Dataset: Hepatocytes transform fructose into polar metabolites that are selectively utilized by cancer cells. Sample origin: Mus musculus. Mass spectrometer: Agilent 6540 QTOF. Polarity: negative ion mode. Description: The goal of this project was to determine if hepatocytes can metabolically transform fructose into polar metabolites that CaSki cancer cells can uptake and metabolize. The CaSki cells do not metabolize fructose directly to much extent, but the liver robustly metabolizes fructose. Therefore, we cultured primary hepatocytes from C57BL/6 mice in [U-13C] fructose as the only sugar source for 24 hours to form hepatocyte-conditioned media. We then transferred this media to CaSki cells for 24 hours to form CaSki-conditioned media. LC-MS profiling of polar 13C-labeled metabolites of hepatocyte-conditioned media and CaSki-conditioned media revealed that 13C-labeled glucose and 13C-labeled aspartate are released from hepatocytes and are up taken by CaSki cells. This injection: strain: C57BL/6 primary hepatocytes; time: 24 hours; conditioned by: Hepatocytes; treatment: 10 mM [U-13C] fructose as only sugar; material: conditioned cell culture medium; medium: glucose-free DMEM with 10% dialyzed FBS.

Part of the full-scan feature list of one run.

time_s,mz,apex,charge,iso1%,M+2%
75,307.116,3.0e5,1,17,6
75,329.097,2.3e4,1,21,-
75,385.174,1.4e4,-,-,-
75,351.039,1.0e4,1,28,-
75,763.567,8.0e3,1,43,21
75,369.089,7.7e3,-,-,-
75,143.109,6.7e3,-,-,-
75,615.237,6.6e3,1,33,-
75,145.049,6.1e3,-,-,-
75,391.092,5.4e3,1,22,-
75,435.061,5.2e3,1,22,-
75,475.056,3.5e3,-,-,-
75,190.053,3.4e3,-,-,-
75,266.116,3.1e3,-,-,-
75,370.102,2.6e3,-,-,-
75,541.026,2.6e3,-,-,-
75,277.021,2.5e3,-,-,-
76,187.009,1.2e4,1,9,-
76,413.080,4.1e3,-,-,-
77,514.287,8.2e3,1,38,14
80,584.361,6.8e3,1,40,-
81,182.048,1.6e4,-,-,-
81,582.348,2.2e3,1,61,-
82,129.057,1.5e5,1,7,-
82,556.330,9.0e3,1,33,13
82,559.341,2.9e3,1,41,35
82,582.340,2.5e3,1,52,-
83,163.042,1.2e5,1,11,-
83,91.056,2.3e4,1,7,-
83,115.078,1.7e4,-,-,-
83,464.304,2.1e3,-,-,-
85,191.131,2.2e3,-,-,-
85,147.086,2.1e3,-,-,-
86,206.085,4.2e4,1,14,-
86,187.100,5.7e3,-,-,-
86,170.121,3.2e3,-,-,-
87,526.169,4.5e4,1,31,11
87,262.582,1.9e4,2,32,-
87,172.100,1.3e4,-,-,-
87,165.058,1.2e4,-,-,-
87,172.994,1.0e4,-,-,-
87,548.152,9.5e3,-,-,-
87,570.134,3.3e3,1,38,-
87,171.015,3.2e3,-,-,-
88,353.053,5.8e5,1,20,-
88,375.035,4.4e4,1,20,-
88,415.027,2.0e4,1,17,-
88,480.999,1.1e4,1,27,-
88,115.042,1.0e4,-,-,-
88,276.053,7.0e3,-,-,-
88,158.085,7.0e3,-,-,-
88,520.993,6.0e3,-,-,-
88,151.041,5.2e3,-,-,-
88,626.955,2.4e3,-,-,-
89,192.069,2.1e5,1,12,2
89,307.116,1.6e5,1,17,7
89,289.106,9.1e4,1,19,-
89,333.095,7.7e4,1,20,-
89,351.105,3.4e4,1,21,-
89,178.054,2.6e4,1,13,-
89,281.111,2.4e4,-,-,-
89,228.130,2.3e4,-,-,-
89,395.069,1.6e4,1,25,-
89,685.208,1.4e4,-,-,-
89,342.101,7.7e3,2,44,-
89,461.041,7.0e3,-,-,-
89,121.031,4.9e3,-,-,-
89,707.187,4.5e3,1,36,-
89,135.047,4.5e3,-,-,-
89,667.196,4.2e3,-,-,-
89,371.066,3.4e3,-,-,-
90,373.088,2.4e4,1,20,-
90,501.034,4.5e3,-,-,-
90,479.053,4.0e3,-,-,-
92,218.106,1.9e4,1,11,-
92,145.981,2.4e3,-,-,-
93,174.960,4.6e3,-,-,-
93,196.940,3.1e3,-,-,-
94,367.888,2.1e3,-,-,-
104,346.874,2.6e3,-,-,-
105,560.878,5.9e3,-,-,-
108,562.874,2.7e3,-,-,-
109,115.003,7.3e3,-,-,-
117,71.012,2.6e3,-,-,-
124,87.010,2.5e3,-,-,-
125,283.267,9.5e3,1,22,-
125,194.992,3.7e3,-,-,-
127,337.909,2.9e4,1,6,44
127,151.000,2.9e3,-,-,-
127,444.977,2.1e3,-,-,-
128,244.987,5.4e3,-,-,-
128,394.980,3.3e3,-,-,-
128,114.021,2.3e3,-,-,-
129,206.085,7.9e3,-,-,-
129,347.888,4.0e3,-,-,-
129,355.876,3.2e3,-,-,-
129,426.842,2.9e3,-,-,-
129,562.864,2.7e3,-,-,-
129,946.677,2.5e3,-,-,-
129,428.839,2.4e3,-,-,-
129,408.858,2.3e3,-,-,-
129,268.928,2.2e3,-,-,-
129,375.872,2.0e3,-,-,-
129,129.020,2.0e3,-,-,-
130,353.053,2.2e5,1,21,-
130,248.976,1.8e5,-,-,-
130,204.984,6.4e4,1,10,6
130,375.034,4.5e4,1,21,-
130,415.027,2.2e4,-,-,-
130,400.871,2.0e4,1,6,-
130,481.000,1.8e4,1,30,-
130,334.899,1.8e4,-,-,-
130,114.937,1.4e4,-,-,-
130,520.992,1.4e4,1,28,-
130,182.990,1.3e4,-,-,-
130,281.111,1.3e4,1,15,-
130,204.916,9.6e3,-,-,-
130,244.910,7.8e3,-,-,-
130,310.881,7.7e3,-,-,-
130,626.957,7.6e3,-,-,-
130,586.963,7.6e3,-,-,-
130,416.846,7.3e3,-,-,-
130,391.007,7.3e3,-,-,-
130,506.836,7.1e3,-,-,-
130,112.987,7.0e3,-,-,-
130,350.874,7.0e3,-,-,-
130,456.839,5.9e3,-,-,-
130,288.967,5.9e3,-,-,-
130,407.949,5.3e3,-,-,-
130,692.931,5.0e3,-,-,-
130,226.968,4.9e3,-,-,-
130,266.959,4.9e3,-,-,-
130,612.800,4.9e3,-,-,-
130,560.983,4.6e3,-,-,-
130,522.811,4.6e3,-,-,-
130,460.932,4.3e3,-,-,-
130,96.972,4.2e3,-,-,-
130,493.918,4.2e3,-,-,-
130,203.871,3.9e3,-,-,-
130,562.804,3.8e3,-,-,-
130,546.830,3.7e3,-,-,-
130,468.919,3.5e3,-,-,-
130,496.974,3.4e3,-,-,-
130,205.871,3.4e3,-,-,-
130,372.924,3.3e3,-,-,-
130,840.706,3.2e3,-,-,-
130,536.965,3.2e3,-,-,-
130,729.093,3.1e3,1,55,-
130,387.953,3.0e3,-,-,-
130,367.887,3.0e3,-,-,-
130,172.100,3.0e3,-,-,-
130,708.925,2.7e3,-,-,-
130,554.888,2.6e3,-,-,-
130,501.905,2.6e3,-,-,-
130,478.890,2.4e3,-,-,-
130,751.077,2.4e3,-,-,-
130,594.963,2.3e3,-,-,-
130,566.897,2.3e3,-,-,-
130,574.887,2.2e3,-,-,-
130,438.896,2.1e3,-,-,-
131,556.331,3.6e3,1,29,-
131,430.999,3.1e3,-,-,-
132,192.069,2.3e5,1,11,-
132,526.170,1.3e5,1,31,10
132,371.063,5.2e4,1,21,-
132,178.054,3.3e4,-,-,-
132,246.011,2.9e4,-,-,-
132,548.152,1.3e4,1,34,-
132,176.041,1.3e4,-,-,-
132,276.052,8.6e3,-,-,-
132,91.056,6.6e3,-,-,-
132,158.084,3.9e3,-,-,-
132,142.017,3.7e3,-,-,-
132,667.196,2.3e3,1,40,-
133,103.041,1.5e5,1,5,-
133,248.027,9.8e4,-,-,-
133,202.054,8.5e4,-,-,-
133,262.582,2.9e4,-,-,-
133,204.067,1.9e4,-,-,-
133,57.033,6.0e3,-,-,-
133,140.982,5.2e3,-,-,-
133,122.044,4.8e3,-,-,-
133,242.015,3.8e3,-,-,-
133,129.056,3.7e3,-,-,-
133,860.271,3.3e3,-,-,-
134,151.052,5.5e3,-,-,-
134,228.130,5.3e3,-,-,-
134,342.102,2.1e3,-,-,-
134,167.065,2.0e3,-,-,-
135,307.116,2.1e4,1,19,8
135,351.105,2.1e4,1,22,-
136,179.038,1.4e5,1,10,-
136,355.076,2.3e4,1,21,9
136,395.069,7.5e3,1,21,-
136,461.042,3.7e3,1,28,-
136,685.206,2.5e3,-,-,-
137,289.105,8.2e4,1,19,7
137,333.095,6.0e4,1,20,7
137,107.051,7.2e3,1,15,-
137,201.020,3.2e3,-,-,-
